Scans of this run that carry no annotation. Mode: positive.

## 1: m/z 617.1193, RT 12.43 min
very strong (> 50 %): m/z 617.1177
medium (5–20 %): m/z 299.0612; 357.0733
weak (≤ 5 %): m/z 223.0624; 224.0637; 225.0439; 226.0410; 227.0378; 283.0553; 285.0112; 297.0802; 300.0654; 301.0588; 355.0678; 356.0738; 358.0653; 359.0620; 373.0949

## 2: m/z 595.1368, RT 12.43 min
very strong (> 50 %): m/z 299.0617
strong (20–50 %): m/z 223.0631; 225.0424; 297.0821; 355.0676
medium (5–20 %): m/z 207.0312; 224.0625; 226.0417; 227.0231; 267.0022; 281.0491; 283.0342; 285.0105; 298.0839; 300.0653; 301.0595; 356.0713; 371.1010

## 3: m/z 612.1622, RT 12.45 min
very strong (> 50 %): m/z 223.0631; 225.0430; 299.0609; 355.0704
strong (20–50 %): m/z 297.0825; 300.0613; 356.0702
medium (5–20 %): m/z 207.0330; 224.0621; 226.0458; 266.9998; 281.0500; 283.0341; 298.0851; 301.0595; 357.0652; 371.1010; 373.0786

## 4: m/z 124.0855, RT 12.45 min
very strong (> 50 %): m/z 124.0866
weak (≤ 5 %): m/z 83.0582; 97.0717

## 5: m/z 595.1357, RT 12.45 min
very strong (> 50 %): m/z 225.0428; 297.0838; 299.0613; 355.0679
strong (20–50 %): m/z 223.0621; 281.0498; 285.0067; 300.0592; 301.0592; 356.0719
medium (5–20 %): m/z 207.0352; 226.0436; 227.0196; 268.9803; 283.0282; 298.0811; 357.0725; 371.1020

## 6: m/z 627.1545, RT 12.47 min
very strong (> 50 %): m/z 627.1577
strong (20–50 %): m/z 543.1039
medium (5–20 %): m/z 173.1533; 185.1380; 214.1528; 226.0463; 249.8709; 250.2118; 290.1100; 319.2366; 335.2636; 427.3358; 507.4149; 544.0969; 545.0931; 550.2697; 624.2537; 625.2048

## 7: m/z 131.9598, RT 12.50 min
very strong (> 50 %): m/z 121.9650
medium (5–20 %): m/z 131.9606
weak (≤ 5 %): m/z 97.0023; 122.9583

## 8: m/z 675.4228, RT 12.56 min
very strong (> 50 %): m/z 675.4211
medium (5–20 %): m/z 119.0929; 135.0004; 187.1214; 190.9043; 225.0436; 299.0949; 308.1337; 324.1817; 353.0150; 416.0273; 534.9595; 611.8807; 660.7773; 663.3495; 672.2962; 673.1439; 673.3010

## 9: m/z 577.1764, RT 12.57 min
very strong (> 50 %): m/z 577.1781
medium (5–20 %): m/z 119.0844; 133.0849; 159.0874; 215.9955; 284.0088; 327.0715; 407.3032; 429.0864; 430.1118; 520.4322; 521.4214; 527.2539; 573.6967; 574.3947; 574.4829; 575.1596; 575.4073

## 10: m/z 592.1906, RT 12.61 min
very strong (> 50 %): m/z 225.0422; 299.0609
strong (20–50 %): m/z 207.0331; 223.0620; 355.0742; 575.1630; 576.1613
medium (5–20 %): m/z 167.0489; 224.0606; 226.0441; 281.0602; 283.0273; 285.0088; 300.0673; 344.9795; 560.1410; 561.1283; 577.1558

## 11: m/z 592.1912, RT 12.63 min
very strong (> 50 %): m/z 225.0411; 299.0593
strong (20–50 %): m/z 223.0609; 300.0643; 575.1629; 577.1626
medium (5–20 %): m/z 149.0443; 207.0314; 224.0606; 226.0559; 281.0510; 283.0461; 285.0108; 344.9770; 355.0694; 560.1342; 561.1229; 576.1616

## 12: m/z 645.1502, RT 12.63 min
very strong (> 50 %): m/z 645.1505
strong (20–50 %): m/z 357.0662
medium (5–20 %): m/z 285.0081; 299.0647; 355.0717; 356.0732; 617.1121
weak (≤ 5 %): m/z 167.0561; 225.0400; 286.0149; 287.0079; 301.0571; 375.0854; 404.9683; 420.9985; 579.1187; 580.1136; 618.1096

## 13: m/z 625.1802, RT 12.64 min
very strong (> 50 %): m/z 625.1811
medium (5–20 %): m/z 91.0565; 225.0415; 239.0850; 270.9963; 273.9890; 284.8104; 285.0063; 299.0619; 307.1836; 345.9756; 355.0594; 369.0908; 371.1032; 401.7792; 443.1038; 609.1408; 622.2466

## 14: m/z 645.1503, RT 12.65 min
very strong (> 50 %): m/z 645.1473
strong (20–50 %): m/z 355.0700; 357.0669
medium (5–20 %): m/z 149.0462; 239.0931; 287.0060; 299.0598; 301.0607; 356.0731; 617.1160; 618.1254
weak (≤ 5 %): m/z 266.9973; 300.0627; 358.0645; 402.9788; 579.1241; 580.1230; 619.1212

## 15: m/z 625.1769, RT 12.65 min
very strong (> 50 %): m/z 625.1826
medium (5–20 %): m/z 109.0812; 121.1036; 223.0673; 225.0318; 227.0495; 285.0345; 300.0619; 301.0531; 447.1045; 595.1409; 596.1641; 597.1758; 622.2383
weak (≤ 5 %): m/z 208.9085; 286.0077; 346.9690; 489.7863

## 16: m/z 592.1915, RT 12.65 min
very strong (> 50 %): m/z 225.0412
strong (20–50 %): m/z 223.0633; 226.0487; 227.0574; 283.0303; 285.0098; 300.0661; 576.1631
medium (5–20 %): m/z 95.0832; 149.0494; 207.0301; 209.0269; 210.0124; 299.0599; 371.1017; 418.9993; 420.9924; 559.1273

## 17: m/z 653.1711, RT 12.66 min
very strong (> 50 %): m/z 653.1782
medium (5–20 %): m/z 184.8925; 190.8955; 199.1111; 210.9150; 317.8878; 333.2443; 359.0539; 430.0965; 484.0877; 487.4210; 550.2579; 615.7737; 649.8831; 650.2336; 650.2835; 651.1559; 651.2325

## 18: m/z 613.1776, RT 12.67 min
very strong (> 50 %): m/z 613.1781
medium (5–20 %): m/z 225.0445; 227.0403; 277.1105
weak (≤ 5 %): m/z 207.0294; 223.0627; 226.0395; 278.1135; 279.1144; 299.0860; 373.0868; 469.3748; 482.7050; 540.2432; 594.2035; 610.2086; 611.1744; 611.2162

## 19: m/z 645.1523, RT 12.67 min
very strong (> 50 %): m/z 645.1479
strong (20–50 %): m/z 356.0688; 357.0689
medium (5–20 %): m/z 91.0581; 151.0076; 239.0943; 261.1329; 285.0041; 355.0588; 358.0657; 491.0249; 617.1249; 618.1572; 619.1187; 641.9269; 642.1674; 642.4927; 643.1539

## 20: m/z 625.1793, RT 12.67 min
very strong (> 50 %): m/z 625.1813
medium (5–20 %): m/z 169.0320; 171.1161; 226.0437; 300.0561; 301.0659; 308.8415; 326.9675; 343.9806; 344.9808; 355.0488; 357.0634; 506.1060; 545.2417; 598.1601; 614.7861; 623.2374
weak (≤ 5 %): m/z 300.8315

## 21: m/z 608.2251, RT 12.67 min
very strong (> 50 %): m/z 225.0443; 277.1102
strong (20–50 %): m/z 226.0442; 278.1127
medium (5–20 %): m/z 149.0433; 207.0317; 209.0068; 221.1013; 223.0621; 227.0329; 279.1068; 283.0266; 299.0578; 301.0589; 355.0654; 371.0996; 372.1054; 608.2249

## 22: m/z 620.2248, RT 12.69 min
very strong (> 50 %): m/z 299.0679; 503.1104
strong (20–50 %): m/z 149.0425; 167.0540; 191.0001; 281.0501; 300.0636; 504.0995; 505.1064; 617.1176; 617.1666; 617.5584; 618.1310; 618.1758
medium (5–20 %): m/z 283.0280; 285.8034; 299.1015; 620.2300

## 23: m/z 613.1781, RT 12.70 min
very strong (> 50 %): m/z 613.1758
medium (5–20 %): m/z 190.9906; 225.0381; 226.0395; 226.8756; 235.9609; 243.1610; 277.1108; 279.1030; 299.0753; 309.1878; 428.3215; 489.0656; 539.8531; 557.1223; 563.3863; 611.2194; 611.4255

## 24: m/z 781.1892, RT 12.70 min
very strong (> 50 %): m/z 781.1890
medium (5–20 %): m/z 225.0436; 301.0605; 357.0625; 371.0981
weak (≤ 5 %): m/z 140.0709; 182.8950; 225.0679; 228.0167; 281.0464; 285.0080; 299.0629; 356.0728; 362.0211; 372.0977; 429.0981; 445.1002; 779.5057

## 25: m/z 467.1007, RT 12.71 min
very strong (> 50 %): m/z 467.1012
medium (5–20 %): m/z 268.9917
weak (≤ 5 %): m/z 82.9421; 159.0817; 168.0540; 208.0646; 209.0780; 213.9843; 298.0773; 343.0173; 361.0274; 431.0969; 446.8886; 451.3693; 462.5383

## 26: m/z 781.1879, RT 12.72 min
very strong (> 50 %): m/z 781.1869
medium (5–20 %): m/z 299.0603; 371.0996; 372.1005; 373.0995
weak (≤ 5 %): m/z 223.0630; 225.0425; 285.0070; 300.0624; 301.0594; 355.0700; 356.0656; 357.0670; 359.0291; 430.0875; 445.1214; 446.1230; 447.1203

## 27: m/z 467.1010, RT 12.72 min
very strong (> 50 %): m/z 467.1017
weak (≤ 5 %): m/z 168.0549; 185.9835; 297.1505; 299.0562; 308.8336; 335.2242; 337.0009; 344.0182; 410.3851; 423.2466; 430.8253; 431.0901; 434.0820; 460.4489; 462.2057

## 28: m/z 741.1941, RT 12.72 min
very strong (> 50 %): m/z 299.0604
strong (20–50 %): m/z 149.0447; 167.0554; 225.0411; 239.0943; 355.0704; 359.0254; 429.0874; 503.1067
medium (5–20 %): m/z 281.0513; 283.0291; 285.0130; 300.0617; 301.0594; 344.9765; 415.0345; 430.0930; 504.1092

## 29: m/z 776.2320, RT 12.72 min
very strong (> 50 %): m/z 225.0438; 285.0086; 299.0623; 355.0694; 371.1004
strong (20–50 %): m/z 223.0619; 266.9997; 281.0501; 297.0819; 300.0601; 356.0724; 359.0265; 372.1009; 429.0847; 445.1201; 503.1055
medium (5–20 %): m/z 167.0554; 373.0960

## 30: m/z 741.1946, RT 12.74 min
very strong (> 50 %): m/z 299.0607
strong (20–50 %): m/z 167.0542; 225.0426; 239.0942; 300.0626; 355.0688; 359.0280; 429.0886; 503.1070; 504.1060
medium (5–20 %): m/z 149.0436; 281.0501; 301.0605; 344.9763; 356.0707; 415.0344; 430.0915; 505.1072

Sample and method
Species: Citrus sinensis
Instrument: maXis 4G
Study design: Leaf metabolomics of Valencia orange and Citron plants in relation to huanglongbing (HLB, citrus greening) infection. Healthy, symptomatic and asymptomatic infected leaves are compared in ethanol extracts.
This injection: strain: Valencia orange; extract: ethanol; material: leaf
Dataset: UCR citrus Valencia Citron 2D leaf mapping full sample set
